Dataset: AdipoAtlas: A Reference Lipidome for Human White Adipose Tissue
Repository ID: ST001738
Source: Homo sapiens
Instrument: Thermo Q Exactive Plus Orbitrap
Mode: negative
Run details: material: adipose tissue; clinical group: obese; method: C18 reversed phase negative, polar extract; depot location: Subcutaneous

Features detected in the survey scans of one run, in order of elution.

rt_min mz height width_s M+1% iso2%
24.54 714.844 1.4e5 21 - -
24.54 580.865 1.1e5 23 - -
24.54 263.877 8.2e4 19 - -
24.54 636.827 5.8e4 20 - -
24.54 511.884 4.6e4 18 - -
24.55 740.846 6.5e4 20 - -
24.55 502.850 5.2e4 24 - -
24.55 570.837 5.2e4 17 - -
24.55 594.843 5.0e4 23 - -
24.57 656.885 4.8e5 23 16 -
24.57 792.860 1.6e5 22 - -
24.57 702.878 6.0e4 22 24 -
24.61 160.976 2.2e5 25 - -
24.69 160.976 2.3e5 3 - -
24.70 205.014 8.4e4 7 - -
24.72 181.976 4.3e4 9 - -
24.79 160.976 2.2e5 3 - -
24.79 181.976 4.0e4 3 - -
24.81 205.014 6.6e4 16 - -
24.83 181.976 3.8e4 2 - -
24.84 160.976 2.2e5 2 - -
24.92 181.976 4.0e4 4 - -
24.93 160.976 2.1e5 6 - -
24.98 181.976 3.8e4 3 - -
25.01 782.831 1.0e5 158 - -
25.01 112.999 3.9e4 15 - -
25.02 160.976 2.3e5 5 - -
25.02 216.937 6.7e4 57 - -
25.05 636.828 6.7e4 157 - -
25.06 134.865 1.2e6 21 - -
25.06 172.941 5.1e4 89 - -
25.06 181.976 3.9e4 5 - -
25.09 160.976 2.2e5 8 - -
25.11 318.952 8.1e4 339 - -
25.12 134.865 1.1e6 5 - -
25.12 181.976 4.2e4 4 - -
25.14 510.881 5.2e5 159 - -
25.14 500.853 1.0e5 157 - -
25.14 458.868 7.0e4 165 - -
25.15 306.919 7.9e5 198 - -
25.16 216.937 6.5e4 11 - -
25.23 115.921 3.6e5 95 - -
25.23 716.839 5.1e4 139 - -
25.23 181.976 4.7e4 6 - -
25.24 527.871 3.8e4 29 - -
25.25 298.887 8.9e4 160 - -
25.25 134.865 1.2e6 9 - -
25.28 104.954 2.3e5 353 - -
25.28 160.976 2.1e5 8 - -
25.28 292.987 6.5e4 220 - -
25.30 134.865 1.1e6 8 - -
25.32 134.865 1.2e6 6 - -
25.32 160.976 2.3e5 4 - -
25.32 216.937 6.1e4 3 - -
25.33 556.874 5.5e4 159 - -
25.33 265.148 3.7e4 33 - -
25.38 181.976 4.7e4 4 - -
25.42 134.865 1.1e6 9 - -
25.45 160.976 2.2e5 17 - -
25.47 181.976 4.1e4 6 - -
25.50 134.865 1.1e6 4 - -
25.50 850.818 7.0e4 157 - -
25.51 928.835 6.3e4 82 - -
25.51 428.961 5.8e4 113 - -
25.51 579.872 4.8e4 158 - -
25.52 134.865 1.2e6 10 - -
25.53 101.934 4.3e4 159 - -
25.55 181.976 3.8e4 5 - -
25.56 725.876 5.1e4 51 - -
25.58 181.976 4.0e4 3 - -
25.67 160.976 2.5e5 3 - -
25.69 134.865 1.2e6 6 - -
25.72 181.976 4.4e4 10 - -
25.72 132.870 3.7e4 6 - -
25.81 442.894 5.4e5 162 - -
25.81 605.888 7.2e4 158 - -
25.82 310.931 5.5e5 57 - -
25.83 390.881 5.0e4 145 - -
25.86 401.925 1.3e5 161 - -
25.86 375.910 4.2e4 141 - -
25.87 160.976 2.1e5 9 - -
25.87 454.927 7.7e4 159 - -
25.87 704.815 5.4e4 122 - -
25.87 181.976 4.4e4 9 - -
25.89 568.840 8.9e4 157 - -
25.89 228.903 8.5e4 161 - -
25.89 129.976 4.2e5 365 - -
25.89 376.903 1.7e5 162 - -
25.89 714.844 1.7e5 159 - -
25.95 469.873 4.2e4 34 - -
25.97 578.869 4.2e5 159 - -
25.97 646.856 2.5e5 159 - -
25.97 160.976 2.1e5 3 - -
25.97 537.900 9.1e4 158 - -
25.98 443.897 4.4e4 160 - -
25.99 102.957 6.2e5 409 - -
25.99 374.906 5.4e5 163 - -
25.99 333.938 1.6e5 163 - -
25.99 580.865 1.3e5 158 - -
25.99 420.900 5.8e4 161 - -
25.99 564.936 4.0e4 80 - -
26.00 181.976 4.8e4 6 - -
26.01 238.932 6.4e5 355 - -
26.02 526.855 7.5e4 159 - -
26.06 114.990 9.3e4 323 - -
26.06 312.875 4.2e4 43 - -
26.08 160.976 2.4e5 6 - -
26.10 265.951 9.6e4 158 - -
26.11 181.976 3.9e4 6 - -
26.12 132.869 4.4e4 2 - -
26.14 160.976 2.2e5 3 - -
26.14 522.914 6.6e4 162 - -
26.20 160.976 2.1e5 3 - -
26.26 240.929 2.1e5 200 - -
26.26 160.976 2.1e5 4 - -
26.26 322.893 3.8e4 114 - -
26.27 197.963 1.1e5 164 - -
26.27 657.888 7.9e4 158 - -
26.27 216.937 7.5e4 59 - -
26.27 624.861 4.5e4 24 - -
26.29 512.878 1.7e5 161 - -
26.30 570.837 6.2e4 114 - -
26.32 364.877 8.7e4 159 - -
26.32 537.860 4.0e4 25 - -
26.32 459.884 3.9e4 104 - -
26.35 444.891 1.7e5 162 - -
26.36 638.824 4.9e4 33 - -
26.38 181.976 5.1e4 18 - -
26.40 308.916 2.8e5 197 - -
26.40 115.921 3.2e5 20 - -
26.40 386.939 6.4e4 198 - -
26.42 160.976 2.2e5 7 - -
26.43 296.890 1.4e5 160 - -
26.45 673.875 4.2e4 156 - -
26.47 160.976 2.2e5 3 - -
26.47 434.862 6.4e4 158 - -
26.48 112.988 7.5e4 14 - -
26.50 160.976 2.1e5 2 - -
26.50 170.944 1.3e5 353 - -
26.50 469.913 1.1e5 158 - -
26.54 160.976 2.2e5 2 - -
26.55 323.909 5.1e4 82 - -
26.57 391.897 4.3e4 56 - -
26.59 160.976 2.4e5 3 - -
26.59 121.913 4.3e4 104 - -
26.59 435.894 3.9e4 51 - -
26.61 307.922 5.1e4 162 - -
26.62 160.976 2.2e5 3 - -
26.65 403.883 3.8e4 62 - -
26.65 263.877 1.2e5 157 - -
26.66 160.976 2.2e5 5 - -
26.66 594.843 8.2e4 106 - -
26.67 511.885 4.9e4 157 - -
26.68 265.875 6.2e4 155 - -
26.68 181.976 4.8e4 18 - -
26.70 844.801 4.6e4 14 - -
26.75 662.830 4.8e4 93 - -
26.78 160.976 2.1e5 4 - -
26.87 160.976 2.2e5 5 - -
26.89 157.012 1.8e5 452 - -
26.92 112.983 6.1e4 10 - -
26.92 244.888 3.8e4 94 - -
26.93 115.921 3.2e5 21 - -
26.93 146.966 1.1e5 157 - -
26.93 404.882 5.7e4 110 - -
26.93 181.976 4.6e4 6 - -
26.93 531.883 4.4e4 20 - -
26.97 453.926 1.8e5 198 - -
26.97 488.887 5.4e4 162 - -
27.00 356.888 4.3e4 78 - -
27.01 366.875 5.5e4 156 - -
27.04 160.976 2.2e5 3 - -
27.07 160.976 2.3e5 3 - -
27.09 502.850 6.5e4 158 - -
27.09 438.874 5.5e4 89 - -
27.10 286.922 3.9e4 88 - -
27.11 334.897 3.8e4 94 - -
27.16 432.865 9.8e4 157 - -
27.16 139.007 3.0e5 557 - -
27.16 160.976 2.2e5 6 - -
27.16 776.814 6.9e4 25 - -
27.16 406.880 4.6e4 27 - -
27.18 181.976 4.0e4 5 - -
27.19 436.877 1.5e5 116 - -
27.19 155.874 1.2e5 164 - -
27.23 360.974 8.6e4 157 - -
27.23 167.837 3.9e4 58 - -
27.23 160.976 2.3e5 9 - -
27.24 496.949 5.1e4 120 - -
27.28 134.866 6.8e5 35 - -
27.28 115.921 3.2e5 20 - -
27.28 708.826 8.2e4 104 - -
27.28 648.853 8.1e4 150 - -
27.29 302.899 3.9e4 17 - -
27.37 112.988 6.7e4 11 - -
27.38 160.976 2.1e5 2 - -
27.41 504.864 1.7e5 125 - -
27.41 506.861 6.4e4 106 - -
27.41 181.976 5.0e4 18 - -
27.42 160.976 2.2e5 2 - -
27.42 572.852 1.6e5 128 - -
27.42 642.836 4.2e4 60 - -
27.43 115.921 3.0e5 7 - -
27.43 174.951 4.3e4 22 - -
27.43 605.847 3.8e4 38 - -
27.45 656.885 5.4e5 159 - -
27.45 792.860 1.7e5 159 - -
27.45 651.871 5.4e4 19 - -
27.46 724.872 3.2e5 159 - -
27.46 604.872 2.0e5 159 - -
27.46 854.830 1.3e5 7 - -
27.46 860.847 1.0e5 159 - -
27.46 335.896 5.6e4 88 - -
27.46 918.806 4.2e4 41 - -
27.46 996.822 4.1e4 6 - -
27.47 718.855 2.8e5 25 17 -
27.47 498.916 2.7e5 155 20 13
27.47 786.843 1.8e5 11 22 -
27.47 640.839 1.3e5 103 - -
27.47 672.859 1.2e5 159 - -
27.47 740.846 1.1e5 5 - -
27.47 702.878 8.6e4 8 - -
27.47 922.818 8.6e4 6 - -
27.47 401.885 8.2e4 146 - -
27.47 808.834 5.3e4 5 - -
27.47 730.830 4.3e4 16 - -
27.47 876.821 4.2e4 4 - -
27.48 650.868 4.2e5 85 - -
27.48 566.903 2.6e5 25 17 13
27.48 536.884 2.6e5 160 13 -
27.48 468.896 2.5e5 164 - -
27.48 400.909 1.6e5 198 - -
27.48 332.922 1.3e5 343 - -
27.48 458.879 1.2e5 6 - -
27.48 802.817 5.7e4 6 - -
27.48 574.848 5.5e4 87 - -
27.48 662.842 5.4e4 10 - -
27.48 990.805 4.5e4 7 - -
27.48 514.893 1.0e6 89 11 4
27.48 582.881 7.8e5 79 11 -
27.48 430.928 3.7e5 37 16 18
27.48 322.904 2.1e5 8 - -
27.48 634.891 1.8e5 15 18 14
27.48 390.892 1.5e5 62 - -
27.48 352.912 1.3e5 161 - -
27.48 526.866 1.3e5 6 - -
27.48 333.898 1.2e5 104 - -
27.48 295.954 1.2e5 6 26 -
27.48 402.885 1.1e5 95 - -
27.48 666.842 1.0e5 5 - -
27.48 594.854 8.6e4 8 - -
27.48 734.829 7.1e4 5 - -
27.48 128.959 7.1e4 6 - -
27.48 396.891 5.7e4 14 - -
27.48 860.787 5.4e4 3 - -
27.48 770.865 4.8e4 17 - -
27.48 928.774 4.4e4 6 - -
27.48 395.908 4.4e4 76 - -
27.48 934.791 4.2e4 3 - -
27.48 365.771 3.8e4 5 - -
27.49 294.953 1.1e6 7 2 13
27.49 159.979 4.7e5 7 13 -
27.49 114.989 3.6e5 6 12 13
27.49 130.983 3.1e5 6 13 13
27.49 598.855 1.4e5 5 - -
27.49 216.937 1.1e5 12 - -
27.49 696.861 7.6e4 4 - -
27.49 354.909 7.3e4 8 - -
27.49 284.924 7.0e4 161 - -
27.49 264.934 6.2e4 27 - -
27.49 363.774 5.9e4 6 - -
27.49 361.776 5.5e4 4 - -
27.49 764.848 4.9e4 4 - -
27.49 288.900 4.5e4 57 - -
27.49 792.800 4.1e4 5 - -
27.50 446.906 1.0e6 90 8 3
27.50 186.929 2.5e5 5 - -
27.50 227.967 2.4e5 5 17 -
27.50 254.917 2.3e5 28 - -
27.50 530.867 1.5e5 5 - -
27.50 628.874 1.2e5 5 31 -
27.50 588.837 1.1e5 4 - -
27.50 164.947 1.1e5 5 - -
27.50 656.825 8.5e4 4 - -
27.50 148.950 8.0e4 42 - -
27.50 724.813 6.8e4 4 - -
27.50 370.887 6.6e4 83 - -
27.50 848.813 6.1e4 5 - -
27.50 379.931 5.0e4 7 - -
27.50 218.934 4.7e4 34 - -
27.50 382.911 4.6e4 7 - -
27.50 164.929 4.4e4 7 - -
27.50 922.757 4.4e4 3 - -
27.50 314.924 4.0e4 6 - -
27.50 450.899 3.8e4 8 - -
27.51 644.851 3.9e5 3 - -
27.51 138.860 3.4e5 7 - -
27.51 560.886 2.3e5 3 18 13
27.51 712.838 2.2e5 4 16 -
27.51 368.889 1.9e5 134 - -
27.51 452.862 1.4e5 3 - -
27.51 462.880 1.3e5 5 - -
27.51 520.850 1.3e5 4 - -
27.51 300.902 1.3e5 91 - -
27.51 780.826 1.2e5 4 - -
27.51 394.892 1.2e5 5 - -
27.51 408.934 7.5e4 4 - -
27.51 718.796 7.3e4 3 - -
27.51 728.813 5.9e4 4 - -
27.51 786.783 5.2e4 3 - -
27.51 175.969 5.0e4 6 - -
27.51 476.921 4.8e4 3 - -
27.51 326.905 4.7e4 4 - -
27.51 854.770 4.0e4 2 - -
27.51 300.910 3.8e4 3 - -
27.51 826.819 3.8e4 4 - -
27.52 508.876 1.1e6 4 10 -
27.52 576.864 7.0e5 3 11 -
27.52 110.934 4.2e5 3 - -
27.52 424.911 4.0e5 4 15 17
27.52 492.899 3.0e5 4 25 14
27.52 316.887 2.4e5 5 - -
27.52 384.875 2.1e5 3 - -
27.52 774.809 1.3e5 3 - -
27.52 650.808 1.1e5 3 - -
27.52 592.838 1.1e5 4 - -
27.52 524.850 1.1e5 5 - -
27.52 690.844 9.9e4 3 - -
27.52 660.825 8.0e4 4 - -
27.52 842.796 6.6e4 3 - -
27.52 566.834 6.4e4 3 - -
27.52 259.934 6.2e4 5 - -
27.52 512.869 5.8e4 4 - -
27.52 848.753 5.8e4 2 - -
27.52 758.831 5.2e4 5 - -
27.52 498.855 4.7e4 3 - -
27.52 634.822 4.5e4 11 - -
27.52 500.845 4.1e4 2 - -
27.52 223.798 4.0e4 11 - -
27.52 486.846 3.9e4 7 - -
27.53 356.924 4.4e5 5 11 13
27.53 136.862 4.3e5 56 - -
27.53 272.959 3.8e5 4 29 31
27.53 706.822 2.5e5 4 11 -
27.53 164.842 2.1e5 2 - -
27.53 514.833 1.9e5 5 - -
27.53 622.857 1.9e5 3 - -
27.53 582.820 1.7e5 3 - -
27.53 712.778 1.2e5 3 - -
27.53 456.863 1.2e5 6 - -
27.53 498.848 9.6e4 3 - -
27.53 430.860 8.7e4 4 - -
27.53 444.882 8.7e4 5 - -
27.53 780.766 7.8e4 2 - -
27.53 560.827 7.4e4 4 - -
27.53 246.936 7.3e4 8 - -
27.53 722.796 6.6e4 3 - -
27.53 430.868 5.2e4 3 - -
27.53 432.857 4.0e4 3 - -
27.54 236.759 9.7e5 4 - -
27.54 178.949 4.5e5 5 - -
27.54 554.869 2.7e5 4 22 15
27.54 238.757 1.7e5 4 - -
27.54 654.808 1.1e5 5 - -
27.54 836.780 9.0e4 4 - -
27.54 842.736 7.2e4 5 - -
27.54 362.873 6.7e4 6 - -
27.54 221.800 5.9e4 5 - -
27.54 642.827 5.0e4 4 - -
27.54 294.893 4.6e4 8 - -
27.54 972.692 4.5e4 5 - -
27.54 650.747 4.2e4 7 - -
27.54 280.905 4.2e4 5 - -
27.54 904.767 3.8e4 3 - -
27.55 638.834 5.6e5 4 11 -
27.55 332.660 3.8e5 5 - -
27.55 330.662 3.6e5 5 - -
27.55 576.803 3.3e5 7 11 -
27.55 248.900 3.3e5 10 - -
27.55 378.858 3.1e5 10 - -
27.55 486.882 3.0e5 6 21 18
27.55 446.845 2.4e5 7 - -
27.55 768.792 2.4e5 5 15 -
27.55 334.658 2.3e5 6 - -
27.55 289.937 2.2e5 6 25 -
27.55 644.791 1.8e5 5 - -
27.55 328.665 1.7e5 6 - -
27.55 586.821 1.4e5 6 - -
27.55 774.748 1.2e5 6 - -
27.55 336.655 1.0e5 4 - -
27.55 278.908 9.1e4 5 - -
27.55 684.827 8.8e4 5 - -
27.55 305.926 8.3e4 5 - -
27.55 966.737 5.4e4 5 - -
27.55 402.917 5.3e4 4 - -
27.55 492.838 5.2e4 4 - -
27.55 752.814 5.2e4 5 - -
27.55 814.785 5.2e4 4 - -
27.55 292.929 4.1e4 6 - -
27.55 696.794 3.9e4 6 - -
